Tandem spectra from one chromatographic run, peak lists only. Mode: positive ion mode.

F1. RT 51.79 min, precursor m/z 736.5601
质荷比,相对强度
184.0227,100
184.9974,55
186.0108,54
187.0073,15
677.5930,7

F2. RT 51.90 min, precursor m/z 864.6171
质荷比,相对强度
522.6887,9
540.6006,100
653.6932,27
679.7400,56
702.1495,6
702.8135,13
806.6667,100
846.8085,10

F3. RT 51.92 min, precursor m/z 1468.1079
质荷比,相对强度
124.9997,6
184.0731,100
185.0767,22
186.0774,12

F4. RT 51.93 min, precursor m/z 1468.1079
质荷比,相对强度
732.6091,26
733.5974,71
734.5876,100
735.5734,70
736.5510,27
747.5947,11
748.5873,14
749.6184,11
750.6583,4
917.6211,5
918.7030,6
1409.0155,8

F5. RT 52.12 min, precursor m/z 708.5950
质荷比,相对强度
184.0730,100
185.0767,36
186.0774,25

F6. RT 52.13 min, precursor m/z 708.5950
质荷比,相对强度
184.0340,100
185.0194,34
186.0056,17
689.6766,5

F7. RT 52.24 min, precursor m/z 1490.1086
质荷比,相对强度
732.0839,4
732.7063,89
733.6772,80
746.7148,13
747.6971,13
758.7148,100
759.6959,93
772.7050,14
773.7037,14
915.7388,4
916.7412,5
941.7460,6
942.7399,6
1432.0785,10

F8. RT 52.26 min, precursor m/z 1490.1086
质荷比,相对强度
732.6844,92
746.7113,14
758.6833,100
772.7057,15
915.6882,5
941.7317,6
1431.1455,5

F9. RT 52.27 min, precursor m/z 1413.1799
质荷比,相对强度
98.9838,4
124.9996,12
184.0730,100
185.0767,16
186.0774,6

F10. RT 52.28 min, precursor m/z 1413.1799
质荷比,相对强度
705.7090,52
706.6833,100
707.6624,68
708.6477,14
720.6876,4
888.7207,20
889.7736,58
890.7266,55
891.7772,14

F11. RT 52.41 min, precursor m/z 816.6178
质荷比,相对强度
184.0153,34
629.6604,15
630.6815,17
631.6787,100
633.6363,6
718.6716,25
757.5550,45
758.7712,49
798.8039,6
799.7994,7

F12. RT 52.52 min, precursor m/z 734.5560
质荷比,相对强度
183.9862,100
184.9827,28
185.9982,10

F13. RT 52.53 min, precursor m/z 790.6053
质荷比,相对强度
183.9586,48
524.3644,4
577.5729,12
591.5894,10
603.5900,8
604.6470,13
605.5918,85
649.5372,23
692.5110,18
731.9014,6
732.6016,100

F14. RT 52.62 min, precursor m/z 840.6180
质荷比,相对强度
653.6007,9
654.6083,16
655.6376,100
782.6340,36
822.7289,5

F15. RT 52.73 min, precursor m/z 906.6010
质荷比,相对强度
308.0345,15
355.1328,6
429.0452,5
430.1863,5
478.4266,21
526.3858,57
527.3949,8
552.5613,4
590.3129,7
591.3000,4
599.6094,8
629.6552,4
649.3319,5
650.3242,39
651.3099,10
759.7108,5
783.5541,5
846.4728,100
847.5151,24
870.7974,5
888.7407,23
889.6024,4

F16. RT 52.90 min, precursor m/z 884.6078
质荷比,相对强度
184.1735,8
280.8325,5
310.0029,8
476.3778,12
478.4667,12
502.5010,40
503.4899,10
504.3970,10
505.3611,6
533.5656,4
575.7728,5
577.7709,4
602.3583,9
606.5567,5
627.4800,6
628.3038,29
629.6227,13
630.3797,8
690.6367,5
758.5898,6
797.6616,5
824.5497,100
825.6884,17
826.7142,6
852.7347,5
866.8220,32
867.6895,6

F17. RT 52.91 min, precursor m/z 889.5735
质荷比,相对强度
283.0184,100
284.0218,29
285.0227,17
605.5493,5
606.5523,8
607.5560,21

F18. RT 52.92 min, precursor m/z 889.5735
质荷比,相对强度
282.9382,100
283.9104,28
284.9511,19
605.5930,13
606.5701,10
607.5566,41
627.6572,10
628.6047,14
629.5919,59
647.6844,7
871.6710,5

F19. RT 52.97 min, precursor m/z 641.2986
质荷比,相对强度
249.2444,5
267.2497,85
340.0388,35
622.6547,8
624.2376,100

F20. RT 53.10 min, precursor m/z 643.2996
质荷比,相对强度
267.1861,59
268.2055,26
269.2334,24
339.8839,13
341.0353,12
341.9696,29
359.4038,5
624.2311,7
625.5268,33
626.2463,100

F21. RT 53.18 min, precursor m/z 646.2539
质荷比,相对强度
162.2017,6
293.1983,6
354.3341,5
359.4270,8
360.2903,19
361.2580,10
363.3481,7
375.1548,5
386.3464,6
433.2514,9
461.4741,6
509.4975,5
534.4674,9
555.9784,5
573.5822,5
578.5272,7
585.5771,19
588.6526,14
589.5545,16
590.5398,22
599.3258,6
602.4379,7
610.4838,8
611.6420,6
618.8144,6
627.5874,50
628.6149,100
629.3922,30

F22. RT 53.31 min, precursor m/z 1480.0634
质荷比,相对强度
720.6351,54
721.6272,84
722.6267,49
734.8186,14
735.6533,11
736.7258,7
758.6376,49
759.6202,100
760.6273,62
772.6931,11
773.7197,14
774.6696,11
790.5581,5
904.7095,4
942.8363,7
943.7108,5
1420.9508,13

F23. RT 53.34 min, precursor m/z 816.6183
质荷比,相对强度
183.9929,15
603.6577,5
605.6530,91
617.6215,5
629.6574,13
630.6360,18
631.6290,100
675.6666,5
718.5643,21
756.5684,5
757.5976,41
758.6393,30
773.4960,5
798.6974,6
799.7684,5

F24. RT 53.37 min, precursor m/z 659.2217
质荷比,相对强度
163.0604,9
237.0792,100
238.0796,73
239.0757,58
240.0768,22
311.0978,4
312.0981,5
313.0948,4

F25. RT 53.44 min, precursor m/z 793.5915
质荷比,相对强度
184.0035,100
184.9821,20
186.0173,5
609.6258,8
651.6081,18
652.5975,12
653.6185,57
712.6115,19
735.5073,7

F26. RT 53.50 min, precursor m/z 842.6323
质荷比,相对强度
183.9637,39
629.7420,5
655.6700,14
656.6597,18
657.6464,100
783.6025,9
784.7229,24
824.7235,4

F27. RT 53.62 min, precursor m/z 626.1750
质荷比,相对强度
147.0654,14
149.0447,39
163.0603,20
221.0841,14
237.0788,12
281.0504,10
285.0096,6
297.0459,5
299.0612,5
326.9650,6
344.9752,6
371.0652,5
400.9839,100
416.9792,13
418.9946,26

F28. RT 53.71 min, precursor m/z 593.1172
质荷比,相对强度
401.0537,37
489.1046,100
505.1020,10
537.3679,5
574.6126,8
575.6580,8

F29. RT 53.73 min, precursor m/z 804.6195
质荷比,相对强度
146.9816,13
184.0730,100
605.5491,9
621.4838,17

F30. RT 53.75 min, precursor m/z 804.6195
质荷比,相对强度
183.9879,9
605.5986,98
621.5574,7
649.5813,4
744.6332,7
745.5645,41
746.6194,100

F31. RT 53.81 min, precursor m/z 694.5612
质荷比,相对强度
184.0731,100
185.0767,27
186.0775,10

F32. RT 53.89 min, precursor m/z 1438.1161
质荷比,相对强度
690.6843,5
691.8181,8
692.6774,100
706.7109,11
746.6644,78
747.6428,7
760.6882,16
929.6743,11
1379.1501,5

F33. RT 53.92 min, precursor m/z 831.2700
质荷比,相对强度
183.9952,43
647.6326,5
648.6188,16
649.6821,7
745.5934,5
771.5950,10
772.6030,100
773.5884,47

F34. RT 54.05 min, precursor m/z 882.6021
质荷比,相对强度
184.0731,100
220.2793,5
227.2003,44
228.2031,32
229.2071,6
256.2337,6
284.2653,6
308.0010,7
311.2936,32
312.2976,32
313.3000,13
313.8342,4
478.3280,9
495.1092,4
502.3274,10
504.3491,11
551.2524,4
600.3074,6
601.5150,6
681.6678,4
699.4503,8
736.4644,4
795.4834,27

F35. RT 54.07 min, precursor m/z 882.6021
质荷比,相对强度
227.1942,32
228.1245,21
229.1614,6
255.2780,12
283.1963,6
311.3004,37
312.3321,23
445.4700,7
464.4913,6
478.5173,16
502.4737,11
504.3682,23
561.7210,8
600.3605,17
602.4318,7
626.3631,25
683.7448,10
699.7172,11
763.4412,7
795.6755,64
796.6792,33
821.3214,10
822.6688,100
823.6676,41
824.7172,32
847.8933,8
864.8375,29
865.8084,17

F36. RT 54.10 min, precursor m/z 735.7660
质荷比,相对强度
184.0730,100
185.0767,18
186.0776,4
368.3879,17

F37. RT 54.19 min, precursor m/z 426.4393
质荷比,相对强度
170.1121,22
259.1777,10
268.3165,10
296.3087,52
297.3504,17
366.3978,5
396.4753,6
398.4908,6
408.4342,100
409.4083,42

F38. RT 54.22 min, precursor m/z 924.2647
质荷比,相对强度
149.0447,10
207.0328,5
221.0839,7
223.0634,12
225.0421,6
266.9984,16
281.0504,28
285.0091,22
299.0608,14
341.0169,44
355.0689,100
359.0279,26
371.1008,5
415.0366,4
429.0875,12

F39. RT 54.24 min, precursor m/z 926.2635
质荷比,相对强度
147.0651,7
149.0446,18
207.0331,7
221.0846,8
223.0636,14
225.0437,9
266.9982,18
268.9933,9
279.3408,5
281.0508,35
282.0535,12
283.0462,10
285.0097,31
286.0096,10
287.0078,7
299.0618,18
300.0637,6
301.0619,8
341.0179,45
342.0189,18
343.0159,17
355.0695,100
356.0700,42
357.0672,47
359.0283,28
360.0272,11
361.0266,13
429.0882,7

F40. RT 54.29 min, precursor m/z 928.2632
质荷比,相对强度
149.0447,18
223.0645,16
225.0432,13
266.9979,20
268.9962,11
281.0510,36
282.0514,16
283.0206,16
283.0479,20
285.0087,21
286.0091,13
287.0065,22
299.0616,17
301.0595,14
341.0170,28
342.0162,25
343.0151,53
344.0145,15
355.0690,75
356.0697,64
357.0668,100
358.0677,36
359.0341,17
359.0633,19
360.0291,19
361.0256,31
368.1253,22
431.0879,13

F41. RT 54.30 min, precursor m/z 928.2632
质荷比,相对强度
281.0130,6
283.0199,6
341.0107,5
342.0068,5
343.0226,8
355.0772,19
356.0742,17
357.0745,30
358.0732,11
359.0601,8
371.0524,9
372.0925,8
373.0999,13
374.1190,5
429.0986,19
430.1025,23
431.1087,52
432.1140,21
433.0988,19
445.1429,5
446.1476,6
447.1479,12
448.1552,6
449.1362,5
505.1561,6
891.6474,11
892.6140,27
893.2660,100

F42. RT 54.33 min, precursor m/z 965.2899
质荷比,相对强度
308.8504,36
354.1172,40
538.5693,32
631.7084,56
662.3752,25
667.1462,23
692.5203,30
704.7589,36
712.7824,30
780.8855,32
782.3460,47
786.8465,38
803.4468,60
814.6988,25
846.8721,30
864.9438,24
869.1608,31
874.8137,29
885.9927,38
907.0500,54
908.3035,48
921.9507,26
931.9683,25
938.7021,57
945.9693,25
946.9374,65
948.0364,100
948.8898,26

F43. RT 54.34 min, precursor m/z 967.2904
质荷比,相对强度
313.1466,11
334.2496,9
341.3423,5
442.3511,5
461.4024,7
463.3109,9
581.3240,5
625.9082,5
632.8677,11
646.8539,11
669.4034,8
682.8478,10
721.3873,5
745.1769,13
772.6274,41
773.7198,100
779.7482,7
780.8565,5
784.7151,26
814.5091,7
849.9910,5
855.9898,5
876.4310,10
881.5355,6
908.0149,8
946.3499,11
948.9495,8
949.9472,7

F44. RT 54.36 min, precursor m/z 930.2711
质荷比,相对强度
357.1200,20
358.0949,15
359.1205,15
431.1310,35
432.1612,22
433.1938,28
434.1441,13
894.5810,33
895.3211,100

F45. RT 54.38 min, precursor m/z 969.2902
质荷比,相对强度
341.1801,12
353.2818,10
355.1616,9
550.5755,10
599.4581,9
602.2682,11
609.5707,12
625.8452,10
686.4819,10
710.7668,9
711.8171,8
712.5446,11
774.7792,24
785.7644,52
796.7374,11
806.6293,13
815.6823,15
870.8815,12
901.9662,12
908.7185,25
909.8616,19
911.7336,9
925.9431,8
950.8739,49
951.9263,75
953.2809,90
954.3528,100
960.4705,12

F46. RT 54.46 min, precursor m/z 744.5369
质荷比,相对强度
183.9907,54
184.9798,11
601.6215,9
602.6498,14
603.6169,100
684.5985,7

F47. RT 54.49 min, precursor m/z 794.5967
质荷比,相对强度
184.0160,100
184.9837,18
611.6154,8
652.6528,7
653.6414,9
735.5985,42

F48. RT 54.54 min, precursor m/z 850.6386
质荷比,相对强度
637.6441,10
651.6108,100
665.6450,17
709.6561,4
729.6080,10
749.5558,13
752.7104,8
763.6279,5
768.7216,21
791.6582,7
792.5930,11
832.6870,7

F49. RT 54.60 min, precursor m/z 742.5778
质荷比,相对强度
184.0357,27
601.6427,100
682.6234,19
683.5864,10

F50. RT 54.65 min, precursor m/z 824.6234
质荷比,相对强度
183.9472,26
184.9338,6
625.5845,23
639.6078,100
742.6153,16
765.5936,17
766.5901,27
806.5892,6

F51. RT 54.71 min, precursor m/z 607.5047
质荷比,相对强度
261.2560,4
265.2896,9
266.3194,7
267.2393,7
277.3100,4
279.2702,100
309.2690,5
495.3293,5
551.3896,27
589.6118,14

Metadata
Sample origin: Homo sapiens
Mass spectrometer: LTQ Orbitrap Velos
Study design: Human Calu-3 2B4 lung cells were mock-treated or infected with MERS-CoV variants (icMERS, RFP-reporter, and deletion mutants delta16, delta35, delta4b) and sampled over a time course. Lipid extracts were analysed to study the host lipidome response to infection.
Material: Calu-3 2B4 cells
Method: lipidomics, positive mode
Treatment: mock infection
Time: 18 hours
Dataset: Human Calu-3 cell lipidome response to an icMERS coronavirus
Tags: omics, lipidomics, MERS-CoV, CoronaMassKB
